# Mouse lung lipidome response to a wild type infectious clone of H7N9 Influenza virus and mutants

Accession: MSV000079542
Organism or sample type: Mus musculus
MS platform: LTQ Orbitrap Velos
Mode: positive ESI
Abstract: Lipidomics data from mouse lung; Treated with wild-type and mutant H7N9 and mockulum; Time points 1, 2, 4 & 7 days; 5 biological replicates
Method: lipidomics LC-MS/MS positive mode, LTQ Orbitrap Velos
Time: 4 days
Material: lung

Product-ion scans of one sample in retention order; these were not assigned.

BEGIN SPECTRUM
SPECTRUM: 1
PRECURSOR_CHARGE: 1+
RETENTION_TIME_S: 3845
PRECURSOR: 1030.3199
m/z|Height
110.9971|5
207.2294|5
224.1465|4
237.0793|100
238.0794|37
239.0758|49
240.0752|8
247.2398|5
278.2115|5
482.2064|5
566.9330|4
597.3029|5
712.6411|5
END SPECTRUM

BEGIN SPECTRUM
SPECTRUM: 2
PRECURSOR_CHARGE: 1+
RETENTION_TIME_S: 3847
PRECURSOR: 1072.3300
m/z|Height
268.1372|25
281.0270|25
340.9925|56
342.0732|26
342.9568|26
355.0909|100
356.0690|24
357.1143|41
371.1927|65
372.1154|41
373.2084|31
429.0759|63
430.2007|42
445.2069|66
446.2044|61
447.1464|52
521.1613|31
1012.1913|30
1013.3662|29
1026.9824|24
1054.1730|36
1055.0552|27
END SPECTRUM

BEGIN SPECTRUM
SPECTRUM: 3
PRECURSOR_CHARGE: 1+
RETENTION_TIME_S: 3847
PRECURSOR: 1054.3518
m/z|Height
281.1262|18
355.1388|51
402.3187|16
403.3822|17
420.2553|9
429.1332|29
431.3250|11
503.0131|23
508.6506|9
630.9371|10
755.1339|11
771.4054|10
922.0576|12
977.3909|89
992.2847|14
993.3966|23
994.5568|26
1017.7520|18
1018.6885|9
1036.0078|100
1036.9530|91
1037.9070|16
END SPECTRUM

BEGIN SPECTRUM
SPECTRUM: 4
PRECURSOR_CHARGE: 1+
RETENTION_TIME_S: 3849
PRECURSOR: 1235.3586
m/z|Height
341.0168|48
371.3228|20
405.2790|22
445.0675|27
503.2646|20
557.4148|18
686.6954|19
798.4105|18
833.8563|26
898.6899|18
922.9961|23
943.4380|25
983.1910|18
1047.0171|17
1093.9539|18
1103.2848|18
1175.0760|27
1185.8529|20
1186.5342|40
1208.3101|24
1216.8932|26
1217.8446|100
END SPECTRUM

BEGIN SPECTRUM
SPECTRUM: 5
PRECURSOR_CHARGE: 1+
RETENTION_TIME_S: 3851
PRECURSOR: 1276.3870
m/z|Height
481.4636|18
730.8669|19
774.1703|21
838.7014|18
905.9795|22
968.7155|100
969.7861|65
1011.8448|17
1015.2878|40
1076.2880|18
1134.3721|21
1146.1324|41
1181.2233|39
1198.2747|28
1216.0295|22
1223.3009|30
1232.3221|24
1241.2008|24
1244.1787|30
1247.3192|27
1257.9756|47
1259.0438|65
END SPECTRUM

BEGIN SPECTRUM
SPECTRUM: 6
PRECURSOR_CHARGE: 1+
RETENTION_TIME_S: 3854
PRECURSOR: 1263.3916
m/z|Height
267.0494|31
326.9507|13
341.0918|13
342.2244|33
355.1903|78
371.2468|13
429.1415|100
430.1662|34
444.2712|29
446.1866|12
503.2144|28
504.1867|20
632.7555|13
769.5741|28
798.6678|13
873.4700|16
1131.3099|17
1185.7477|25
1186.4175|66
1200.3563|12
1204.5837|15
1245.6490|27
END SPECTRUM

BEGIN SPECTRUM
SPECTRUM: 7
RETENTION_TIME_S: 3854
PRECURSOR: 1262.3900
m/z|Height
281.0279|18
327.2704|9
341.0846|34
355.1173|100
415.0307|18
429.1387|91
447.4786|6
503.2420|51
519.2415|7
577.5181|7
615.7086|5
790.7632|5
806.7349|7
902.3662|11
903.1525|5
1038.1400|5
1151.2080|8
1161.3064|5
1168.7067|9
1185.3231|32
1199.3983|37
1244.3154|8
END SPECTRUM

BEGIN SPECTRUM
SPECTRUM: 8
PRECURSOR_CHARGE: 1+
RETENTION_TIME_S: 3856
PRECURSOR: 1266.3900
m/z|Height
282.0153|24
341.9123|19
343.1855|25
355.1654|19
356.0942|23
357.1479|39
429.2093|47
430.0876|73
431.1886|100
432.4717|38
503.1951|29
504.1664|28
656.3460|19
946.1195|31
979.5183|19
1050.3099|20
1118.9126|22
1187.4099|22
1189.4070|68
1203.4227|71
1222.6173|29
1248.2046|36
END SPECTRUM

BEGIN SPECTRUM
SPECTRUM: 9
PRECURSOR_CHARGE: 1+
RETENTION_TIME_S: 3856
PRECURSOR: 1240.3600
m/z|Height
90.9892|32
105.9941|45
115.0250|34
134.8696|28
142.0102|45
287.7910|38
399.0863|39
497.9274|34
577.6155|35
597.2435|33
742.2299|39
751.6160|32
876.9310|35
1129.6530|39
1158.2423|82
1184.7489|50
1236.1217|100
END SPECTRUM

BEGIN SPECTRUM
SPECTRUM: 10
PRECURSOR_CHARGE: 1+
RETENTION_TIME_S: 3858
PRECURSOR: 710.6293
m/z|Height
409.3365|7
410.4244|15
411.3683|11
412.3210|4
413.3891|3
437.3786|8
438.4500|7
439.4821|5
576.5836|5
577.5935|17
586.7802|3
605.6230|10
609.4974|4
647.7013|5
664.5648|12
665.4867|100
666.4927|3
692.6206|8
693.5792|12
END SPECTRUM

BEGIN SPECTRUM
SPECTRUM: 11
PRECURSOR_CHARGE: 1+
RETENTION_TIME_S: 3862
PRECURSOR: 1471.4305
m/z|Height
342.9871|6
429.1956|10
431.2039|6
599.5566|28
600.6573|8
873.5443|100
1268.0652|5
1280.1245|5
END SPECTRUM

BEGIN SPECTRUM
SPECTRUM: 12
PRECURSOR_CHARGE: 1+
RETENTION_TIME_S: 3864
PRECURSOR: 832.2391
m/z|Height
149.0449|34
167.0554|8
184.0732|5
221.0843|40
225.0429|19
239.0948|21
266.9989|4
281.0513|34
285.0098|26
299.0620|47
341.0180|16
344.9765|11
355.0700|100
359.0287|26
400.9850|9
415.0369|22
418.9959|5
429.0887|5
END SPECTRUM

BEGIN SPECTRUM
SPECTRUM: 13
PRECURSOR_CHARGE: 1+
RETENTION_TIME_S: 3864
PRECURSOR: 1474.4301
m/z|Height
599.5548|44
600.6253|10
601.5701|35
602.5866|3
611.5192|4
851.9192|4
855.3856|4
872.6473|5
873.5703|100
874.5970|16
875.6373|83
876.4908|4
898.6324|6
901.6130|12
1038.7671|3
1411.7867|7
1418.6669|7
END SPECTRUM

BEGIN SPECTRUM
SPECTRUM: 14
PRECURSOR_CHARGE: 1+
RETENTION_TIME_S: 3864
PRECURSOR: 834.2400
m/z|Height
149.0450|56
167.0554|14
184.0732|21
221.0844|58
222.0848|14
225.0430|27
239.0948|30
281.0514|41
282.0515|15
283.0487|16
285.0099|34
299.0620|57
300.0625|21
301.0593|21
341.0179|17
355.0702|100
356.0708|51
357.0679|67
359.0287|26
361.0266|17
415.0372|16
417.0356|18
END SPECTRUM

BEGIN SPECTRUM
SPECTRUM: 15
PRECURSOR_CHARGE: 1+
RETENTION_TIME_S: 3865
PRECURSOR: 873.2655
m/z|Height
184.1293|16
506.3797|7
578.2198|7
588.3727|11
599.6855|44
687.7340|13
731.6973|16
732.6849|9
754.4999|10
785.6543|7
810.0640|8
812.6683|14
813.6744|100
814.6892|56
815.3093|15
826.9642|6
827.9672|7
828.9202|10
829.7253|16
837.1034|8
854.8829|34
855.6389|16
END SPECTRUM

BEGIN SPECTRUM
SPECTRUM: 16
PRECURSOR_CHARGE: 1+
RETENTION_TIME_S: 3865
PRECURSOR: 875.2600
m/z|Height
601.6010|9
692.7406|3
733.6787|94
734.7549|63
751.7148|7
814.7444|3
815.6392|4
816.6005|5
831.7153|100
832.8418|55
857.0703|5
857.8385|4
END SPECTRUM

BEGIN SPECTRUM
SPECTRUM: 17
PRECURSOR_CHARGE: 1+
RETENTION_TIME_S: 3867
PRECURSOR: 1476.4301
m/z|Height
599.5977|20
600.3700|14
601.6506|31
602.7048|13
603.6024|14
758.6833|5
813.7928|19
856.6189|14
858.5573|4
867.3677|4
873.6639|34
874.7881|78
875.6453|100
876.4183|47
877.5552|45
1112.8699|6
1441.0107|8
END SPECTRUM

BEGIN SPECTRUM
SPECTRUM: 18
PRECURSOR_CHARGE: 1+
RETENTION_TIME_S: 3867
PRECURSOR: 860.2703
m/z|Height
184.1070|17
208.0128|22
355.0455|54
474.3632|12
503.3214|17
577.3218|13
652.6827|21
653.7067|25
674.6990|56
675.6736|100
677.6228|12
719.8622|13
741.4584|18
772.5309|38
773.5510|49
800.6792|56
801.6582|96
816.7948|21
817.7228|28
841.8490|43
842.7506|21
843.7286|15
END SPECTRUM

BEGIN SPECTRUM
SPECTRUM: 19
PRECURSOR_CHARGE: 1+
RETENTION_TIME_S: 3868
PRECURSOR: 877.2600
m/z|Height
184.1342|18
315.1809|3
355.1414|7
371.1350|6
429.3275|5
547.5331|4
631.7423|3
734.7866|3
735.6813|100
736.7393|73
759.5477|3
796.0420|4
800.8146|8
814.0197|6
817.8328|10
818.7411|6
821.8533|5
833.7965|29
834.7616|6
840.9471|4
858.9409|6
859.7111|32
END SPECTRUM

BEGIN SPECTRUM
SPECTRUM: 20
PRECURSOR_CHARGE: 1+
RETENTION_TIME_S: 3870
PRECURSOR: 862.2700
m/z|Height
184.1420|13
207.9615|15
325.1714|14
355.1729|16
399.2098|14
414.7325|5
431.1646|6
474.4706|5
504.1532|11
577.4672|9
589.7643|8
605.5112|5
677.6193|17
721.7621|6
775.7449|19
802.5991|100
803.6539|76
804.6337|6
817.0891|6
819.6093|7
843.8301|17
845.0363|13
END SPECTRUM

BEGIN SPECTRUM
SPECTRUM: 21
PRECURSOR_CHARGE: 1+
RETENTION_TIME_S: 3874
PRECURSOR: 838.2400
m/z|Height
146.9819|100
149.0450|21
151.0419|12
184.0732|36
221.0846|11
222.0847|7
223.0803|10
227.0404|10
283.0480|12
285.0102|8
286.0105|7
287.0071|15
288.0059|6
299.0619|7
301.0593|13
357.0686|10
359.0625|7
614.6148|6
632.6332|12
653.6014|13
654.6130|93
778.6057|7
END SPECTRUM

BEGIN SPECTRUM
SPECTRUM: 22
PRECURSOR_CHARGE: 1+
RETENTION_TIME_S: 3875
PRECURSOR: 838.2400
m/z|Height
268.9953|6
281.0472|6
282.0517|6
283.0631|13
284.0688|7
285.0896|5
355.1109|16
356.1019|22
357.1035|51
358.0814|37
359.0753|29
360.0666|11
431.1221|5
433.1136|6
505.1649|5
506.1709|7
507.1681|8
652.6177|7
655.6521|8
777.7134|5
778.6996|100
779.6669|67
END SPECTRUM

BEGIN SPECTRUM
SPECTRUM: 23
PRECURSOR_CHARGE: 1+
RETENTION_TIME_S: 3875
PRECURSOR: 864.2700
m/z|Height
99.8755|8
114.0736|8
120.9655|11
146.9820|42
184.0732|100
207.9974|18
335.3505|8
474.8191|9
484.9538|8
486.7155|9
494.3978|8
515.8658|8
515.9047|7
556.1231|8
625.4194|9
659.5957|26
662.1036|8
681.5765|41
770.4030|9
805.5734|13
END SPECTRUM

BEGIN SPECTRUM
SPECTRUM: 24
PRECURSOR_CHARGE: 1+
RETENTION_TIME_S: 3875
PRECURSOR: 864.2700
m/z|Height
184.0428|10
355.2650|3
357.1425|3
562.9852|3
656.6902|4
678.6277|5
679.7028|10
681.7168|20
723.5435|5
782.6504|3
803.8292|5
804.7540|20
805.6346|100
806.2954|4
846.8182|9
END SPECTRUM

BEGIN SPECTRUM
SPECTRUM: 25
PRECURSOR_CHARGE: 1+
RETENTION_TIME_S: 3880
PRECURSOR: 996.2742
m/z|Height
206.9630|4
237.0367|100
281.0671|5
311.1189|21
341.0046|7
355.0634|14
371.0995|15
385.2642|9
429.1771|11
445.2746|8
459.2657|7
503.1812|6
533.2855|7
607.2308|7
681.2890|8
935.8192|4
977.9794|6
978.9528|5
END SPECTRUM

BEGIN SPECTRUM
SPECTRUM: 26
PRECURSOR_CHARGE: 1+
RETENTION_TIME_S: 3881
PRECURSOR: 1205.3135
m/z|Height
281.0240|23
282.0238|14
341.1050|32
341.9181|44
343.1402|17
355.0460|100
357.2633|28
371.2028|75
372.1262|55
373.1111|58
415.2102|23
429.2184|87
429.8965|19
431.1653|43
445.2054|68
521.2763|26
762.8632|15
838.6337|15
1028.1033|13
1102.0792|16
1145.6361|17
1162.2140|37
END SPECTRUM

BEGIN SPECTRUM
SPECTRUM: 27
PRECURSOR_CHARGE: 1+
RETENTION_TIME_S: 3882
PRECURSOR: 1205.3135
m/z|Height
251.0626|15
281.0860|42
325.0527|17
325.8452|15
326.8113|12
341.0439|37
342.0346|39
355.1373|75
356.0925|18
371.2032|91
429.1067|43
430.1704|23
445.1175|100
446.2258|18
503.2805|12
504.3633|9
519.2089|19
800.7072|17
1044.4714|14
1160.2225|13
1170.2500|16
1173.0676|25
END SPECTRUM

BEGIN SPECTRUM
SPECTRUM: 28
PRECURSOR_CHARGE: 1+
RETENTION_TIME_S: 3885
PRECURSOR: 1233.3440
m/z|Height
265.0923|16
341.1017|16
341.9906|17
355.0872|41
416.1089|27
445.2466|26
627.8713|32
788.6963|28
793.6897|25
813.6136|23
874.7891|19
892.6818|23
947.4069|39
952.8579|28
1053.2756|18
1088.9691|21
1146.3165|27
1173.1515|21
1173.9067|44
1204.5737|39
1215.3516|100
1216.0879|71
END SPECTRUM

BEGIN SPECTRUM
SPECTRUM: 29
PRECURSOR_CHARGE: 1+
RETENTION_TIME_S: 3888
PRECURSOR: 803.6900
m/z|Height
184.0283|100
185.0253|18
186.0289|5
662.7242|17
747.3973|4
759.7250|3
760.7257|5
784.8116|8
785.7686|17
END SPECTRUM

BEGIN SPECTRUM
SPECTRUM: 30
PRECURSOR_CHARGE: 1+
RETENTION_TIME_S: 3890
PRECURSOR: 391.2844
m/z|Height
113.0523|33
148.9580|92
166.9548|20
261.1504|18
279.0833|100
373.2697|8
END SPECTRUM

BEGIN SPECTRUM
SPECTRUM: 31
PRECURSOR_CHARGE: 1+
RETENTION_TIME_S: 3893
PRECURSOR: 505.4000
m/z|Height
281.1013|20
282.1115|9
283.0736|33
307.3350|6
373.2109|5
393.3885|4
413.3546|5
415.3810|5
417.0651|33
421.3734|5
431.4478|6
445.4143|14
447.4037|11
448.3086|6
460.3056|33
469.4659|5
470.4534|4
471.3886|4
487.4672|100
488.3614|26
489.1695|6
497.1101|5
END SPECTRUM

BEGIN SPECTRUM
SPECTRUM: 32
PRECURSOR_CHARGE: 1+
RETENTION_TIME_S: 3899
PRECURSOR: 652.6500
m/z|Height
589.5001|3
607.5215|6
634.6841|100
635.6215|6
END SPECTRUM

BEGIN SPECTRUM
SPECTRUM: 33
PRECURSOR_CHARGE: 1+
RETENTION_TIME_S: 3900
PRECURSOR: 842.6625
m/z|Height
184.0356|100
184.8861|4
657.6385|22
701.6917|6
757.6365|5
782.8003|3
783.7733|6
784.7272|3
823.9547|4
824.8329|10
END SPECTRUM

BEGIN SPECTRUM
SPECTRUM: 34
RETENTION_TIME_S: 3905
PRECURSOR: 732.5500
m/z|Height
184.0273|100
364.2665|15
369.3005|3
392.2855|5
393.2884|3
420.3539|8
591.6224|14
672.6414|4
714.6974|10
715.6986|4
END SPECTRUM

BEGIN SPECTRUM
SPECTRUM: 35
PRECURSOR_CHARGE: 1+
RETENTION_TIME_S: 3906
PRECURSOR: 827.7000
m/z|Height
184.0247|100
571.5700|3
686.6293|11
766.7085|5
767.6711|44
768.6409|19
809.7592|26
810.6011|3
END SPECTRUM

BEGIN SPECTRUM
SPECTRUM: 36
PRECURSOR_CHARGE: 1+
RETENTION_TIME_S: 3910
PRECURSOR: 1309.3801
m/z|Height
325.1565|4
341.0655|4
342.0600|4
371.3729|12
428.9706|5
430.1061|7
445.2312|12
503.1706|16
578.3440|7
651.2648|6
799.6003|5
1244.5790|4
1258.1244|7
1259.4308|48
1260.4524|100
1274.5020|8
1295.0205|13
END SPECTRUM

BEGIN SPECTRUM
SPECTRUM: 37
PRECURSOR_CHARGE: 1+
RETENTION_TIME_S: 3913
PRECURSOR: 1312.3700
m/z|Height
297.1080|7
343.1024|13
355.0720|9
357.0685|12
415.0274|7
430.4402|5
431.1898|7
432.0429|27
503.1880|8
506.2092|13
580.2924|17
800.5554|20
1059.6842|5
1261.4409|28
1262.6366|64
1263.4980|100
1276.5115|9
1277.4673|24
1280.3875|11
1294.6915|16
END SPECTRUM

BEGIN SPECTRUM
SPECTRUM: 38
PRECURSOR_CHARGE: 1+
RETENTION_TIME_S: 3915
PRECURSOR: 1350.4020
m/z|Height
360.0590|18
617.5460|6
718.3720|11
1028.4089|6
1188.5016|15
1290.5314|20
1291.7198|19
1315.3510|45
1332.2098|100
END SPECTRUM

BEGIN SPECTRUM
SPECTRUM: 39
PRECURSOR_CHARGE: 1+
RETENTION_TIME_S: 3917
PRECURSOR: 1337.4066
m/z|Height
281.1424|14
311.1484|23
341.0224|72
342.9209|28
355.1318|100
356.1118|50
371.0280|15
429.0586|32
430.0446|50
431.0656|42
503.1667|34
504.1282|31
505.2798|24
633.7874|25
667.4905|14
687.7693|18
727.6256|18
815.2307|17
1036.0168|17
1157.4185|14
1261.4191|37
1275.2336|84
END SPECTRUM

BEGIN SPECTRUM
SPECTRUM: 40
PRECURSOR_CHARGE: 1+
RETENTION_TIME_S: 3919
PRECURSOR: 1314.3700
m/z|Height
325.9236|1
343.0656|1
505.1997|1
802.7228|1
912.0881|1
1109.7260|1
1256.5216|1
1265.3712|1
1279.4578|1
1283.3264|1
1314.3832|100
END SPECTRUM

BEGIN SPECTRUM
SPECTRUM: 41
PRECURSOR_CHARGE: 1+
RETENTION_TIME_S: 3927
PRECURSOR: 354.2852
m/z|Height
103.0462|100
175.0627|72
266.9552|6
336.3898|7
337.2319|34
END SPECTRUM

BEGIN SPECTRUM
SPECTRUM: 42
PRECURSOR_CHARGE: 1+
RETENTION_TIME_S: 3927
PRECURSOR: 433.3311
m/z|Height
85.0862|32
99.0764|14
127.0570|52
141.0388|58
148.9312|19
210.8969|4
275.0467|100
289.0324|90
293.0873|32
307.1362|23
318.9105|5
320.8617|42
322.8737|26
343.0334|4
344.0625|4
344.9799|9
415.3327|13
416.3495|5
END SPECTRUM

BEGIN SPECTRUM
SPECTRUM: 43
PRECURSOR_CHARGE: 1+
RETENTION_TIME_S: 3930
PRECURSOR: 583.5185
m/z|Height
267.2187|77
267.9513|12
269.3132|14
285.2259|100
299.0439|8
325.1851|10
327.1737|85
381.3490|8
453.3945|7
479.5201|9
507.4996|15
509.3818|12
520.5909|20
523.4282|33
524.3567|10
525.5034|19
527.1478|13
538.6097|14
565.4413|96
566.4860|54
567.6952|12
574.2371|9
END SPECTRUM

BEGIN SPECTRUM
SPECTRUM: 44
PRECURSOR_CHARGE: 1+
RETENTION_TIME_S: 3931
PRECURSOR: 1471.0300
m/z|Height
574.6546|49
599.6616|31
623.7241|31
737.6144|32
847.6584|25
851.5605|43
854.6560|44
869.5348|98
870.7020|66
871.4240|47
873.6259|22
877.6287|78
897.6447|64
898.6030|100
1107.6417|33
1161.8818|21
1347.1979|31
1411.4781|23
1415.2657|22
1439.0834|40
1453.1757|26
1454.3987|36
END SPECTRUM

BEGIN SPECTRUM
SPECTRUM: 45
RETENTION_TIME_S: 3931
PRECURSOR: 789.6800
m/z|Height
183.9918|100
184.9955|10
604.6531|5
648.6732|8
770.7583|4
771.7058|12
END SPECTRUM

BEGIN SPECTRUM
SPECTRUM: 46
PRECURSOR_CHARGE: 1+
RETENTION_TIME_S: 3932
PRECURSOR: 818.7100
m/z|Height
124.9998|3
184.0733|100
185.0770|24
186.0777|13
END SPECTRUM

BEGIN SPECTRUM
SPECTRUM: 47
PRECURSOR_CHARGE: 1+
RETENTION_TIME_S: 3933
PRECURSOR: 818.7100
m/z|Height
183.9867|100
184.9852|29
185.9741|15
677.6498|6
758.6279|3
759.6852|10
775.5961|7
799.7389|11
800.7432|22
END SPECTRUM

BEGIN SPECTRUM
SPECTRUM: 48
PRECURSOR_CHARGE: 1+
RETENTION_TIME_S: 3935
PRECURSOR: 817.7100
m/z|Height
184.0263|100
185.0310|16
186.0133|5
798.8112|10
799.8711|16
END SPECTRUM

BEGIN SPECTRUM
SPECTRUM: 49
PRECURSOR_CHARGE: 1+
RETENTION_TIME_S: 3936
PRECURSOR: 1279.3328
m/z|Height
267.0829|15
281.0900|43
283.0522|25
325.1200|13
326.9707|20
340.9972|22
343.0685|27
355.1300|100
356.1136|15
357.0883|80
371.0772|59
372.1194|34
373.1470|70
429.1860|34
431.0965|18
445.2354|41
446.2153|38
447.1862|48
817.3571|12
891.5078|19
1199.3015|13
1262.3538|16
END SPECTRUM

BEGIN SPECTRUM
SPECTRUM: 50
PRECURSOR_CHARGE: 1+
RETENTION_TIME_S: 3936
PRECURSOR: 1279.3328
m/z|Height
281.1280|23
341.1336|57
342.1103|29
355.1484|56
356.1739|59
371.1462|100
372.1910|47
429.2784|61
430.1522|16
445.2346|75
446.2074|46
504.1560|19
519.3048|14
594.3444|19
793.6394|11
839.8342|11
890.3972|14
1129.9603|11
1149.0916|15
1219.2052|19
1235.2124|13
1260.9224|29
END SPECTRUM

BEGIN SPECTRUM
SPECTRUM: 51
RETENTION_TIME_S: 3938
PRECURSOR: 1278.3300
m/z|Height
267.0969|32
281.1173|42
341.0779|53
355.0546|100
369.0675|7
371.0658|87
415.1035|11
429.1603|80
445.1769|91
503.2084|56
519.1458|16
628.5169|6
641.5090|12
655.3813|7
658.2757|8
918.1243|7
943.9435|6
969.7517|12
1075.0979|9
1218.2854|9
1243.0626|10
1260.4915|11
END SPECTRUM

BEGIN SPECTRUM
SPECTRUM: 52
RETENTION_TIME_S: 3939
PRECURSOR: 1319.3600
m/z|Height
366.1086|18
579.4136|27
666.5289|30
836.7573|22
837.7131|26
866.0542|46
955.8628|37
1012.9199|100
1014.1534|50
1059.1062|24
1066.7461|27
1113.2404|28
1144.8096|27
1157.9640|43
1214.0643|26
1245.2222|26
1259.2172|41
1275.9659|18
1276.9233|18
1285.1268|23
1291.3854|31
1301.3690|71
END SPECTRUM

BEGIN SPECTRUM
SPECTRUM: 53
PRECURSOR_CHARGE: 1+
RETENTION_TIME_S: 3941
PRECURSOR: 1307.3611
m/z|Height
341.0436|31
355.1118|94
356.1808|27
402.3780|37
429.1977|84
430.1278|42
445.1552|64
877.6912|27
898.8126|34
947.7383|27
1000.1204|46
1044.9818|37
1061.3092|32
1167.2987|47
1182.9927|35
1219.3424|33
1220.5548|38
1247.2235|52
1248.5295|100
1250.2341|37
1263.2144|47
1289.5710|95
END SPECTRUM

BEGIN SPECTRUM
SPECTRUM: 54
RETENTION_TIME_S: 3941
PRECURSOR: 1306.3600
m/z|Height
281.0125|20
339.2701|29
355.0864|30
371.2825|35
429.1592|49
445.1580|38
503.1746|44
863.1344|31
915.6769|17
1027.7184|18
1056.0447|19
1070.7800|17
1106.3558|22
1117.9840|23
1139.1768|17
1194.2733|19
1212.4738|24
1246.0887|18
1263.0613|20
1270.5259|35
1288.1742|100
1289.4845|17
END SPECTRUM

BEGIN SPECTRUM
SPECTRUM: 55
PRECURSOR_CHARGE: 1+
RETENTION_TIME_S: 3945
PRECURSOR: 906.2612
m/z|Height
149.0450|50
167.0556|11
207.0325|3
221.0845|62
225.0431|42
239.0951|32
266.9993|5
281.0515|37
285.0100|34
295.1033|5
299.0622|50
341.0184|54
344.9767|10
355.0703|100
359.0291|89
400.9852|14
415.0372|18
418.9964|8
429.0893|30
475.0032|4
END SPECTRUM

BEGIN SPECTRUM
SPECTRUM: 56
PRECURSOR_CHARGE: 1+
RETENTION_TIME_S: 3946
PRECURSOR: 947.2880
m/z|Height
347.4148|19
532.5229|20
575.4815|19
603.6161|21
621.7069|20
633.4756|22
647.6195|21
664.5841|26
665.5854|18
676.7908|22
695.5493|23
763.7095|32
785.6161|66
811.8595|24
845.1405|28
865.6954|22
883.9238|60
886.8656|26
900.1221|18
911.0667|21
928.8240|100
929.8524|86
END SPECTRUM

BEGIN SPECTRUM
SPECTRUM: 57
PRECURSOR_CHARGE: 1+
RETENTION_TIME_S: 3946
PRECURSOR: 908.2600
m/z|Height
149.0450|81
167.0554|17
221.0845|83
222.0845|18
225.0430|54
239.0950|42
281.0514|44
285.0097|39
299.0620|59
300.0627|20
301.0591|20
341.0182|53
342.0189|23
343.0161|26
355.0701|100
356.0710|48
357.0679|53
359.0288|87
360.0294|40
361.0263|45
429.0892|25
431.0877|23
END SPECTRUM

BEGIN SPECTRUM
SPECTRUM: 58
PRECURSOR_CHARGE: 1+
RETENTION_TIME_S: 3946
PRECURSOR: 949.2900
m/z|Height
325.3516|27
354.4353|25
443.8891|22
520.3959|41
551.1046|22
619.6184|29
645.7446|35
704.7059|30
745.1527|100
757.1671|32
805.1650|47
809.4838|41
838.0225|31
839.7252|27
855.7532|29
859.8319|81
862.6493|24
870.8328|45
873.3104|22
889.6030|60
931.0930|65
932.8479|30
END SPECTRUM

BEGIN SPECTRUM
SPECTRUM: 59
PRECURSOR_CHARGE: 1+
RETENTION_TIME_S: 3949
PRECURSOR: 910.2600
m/z|Height
149.0449|98
221.0844|80
222.0847|35
223.0807|36
225.0431|60
239.0950|39
281.0517|36
283.0487|31
285.0098|39
299.0619|46
300.0625|32
301.0593|42
341.0179|36
342.0185|32
343.0157|48
355.0701|68
356.0709|63
357.0680|100
358.0679|35
359.0298|61
360.0291|54
361.0264|94
END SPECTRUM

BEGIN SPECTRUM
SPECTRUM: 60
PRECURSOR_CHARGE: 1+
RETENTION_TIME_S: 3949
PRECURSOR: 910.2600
m/z|Height
266.9732|8
268.9802|6
280.9933|10
282.0193|7
283.0147|10
340.9902|14
341.9898|11
342.9847|20
343.9872|9
344.9492|6
355.0773|33
356.0708|26
357.0676|46
358.0403|20
359.0120|12
429.0591|41
430.0812|49
431.0865|100
432.0699|45
433.0695|38
505.1952|6
893.1440|10
END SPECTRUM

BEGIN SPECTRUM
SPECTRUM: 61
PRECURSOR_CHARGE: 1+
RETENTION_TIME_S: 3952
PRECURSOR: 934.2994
m/z|Height
355.0642|20
429.1055|50
579.6785|34
605.5266|55
606.5997|12
615.6575|9
633.4675|100
635.4758|10
636.5730|15
673.5524|10
870.8132|20
871.8129|37
872.7058|8
873.6665|18
874.7571|70
875.9072|11
889.0924|15
898.8632|8
899.8994|24
915.8845|21
916.7997|48
917.6637|10
END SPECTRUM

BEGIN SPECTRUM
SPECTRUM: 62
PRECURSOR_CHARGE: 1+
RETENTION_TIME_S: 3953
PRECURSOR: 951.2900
m/z|Height
235.9007|17
305.9718|33
377.2451|18
507.4855|18
604.6030|17
616.5366|18
624.2784|16
641.8060|18
667.6639|27
668.6992|16
813.9023|16
832.8929|22
851.7312|32
863.6508|33
877.7953|24
888.8706|18
890.9865|31
891.8770|20
892.8611|35
915.6602|17
932.8618|100
933.8350|67
END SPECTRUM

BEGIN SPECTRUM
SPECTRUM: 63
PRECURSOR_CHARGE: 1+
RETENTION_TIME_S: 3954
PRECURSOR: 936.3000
m/z|Height
303.9778|46
306.0446|36
355.1436|12
429.1605|23
430.1606|15
431.1739|15
579.6516|12
606.5591|19
634.4869|28
635.5703|33
683.3738|24
684.3087|18
819.8567|12
872.7467|16
873.7098|22
875.7861|14
876.7349|19
891.2069|25
899.7340|28
900.7360|17
917.7235|100
918.8180|74
END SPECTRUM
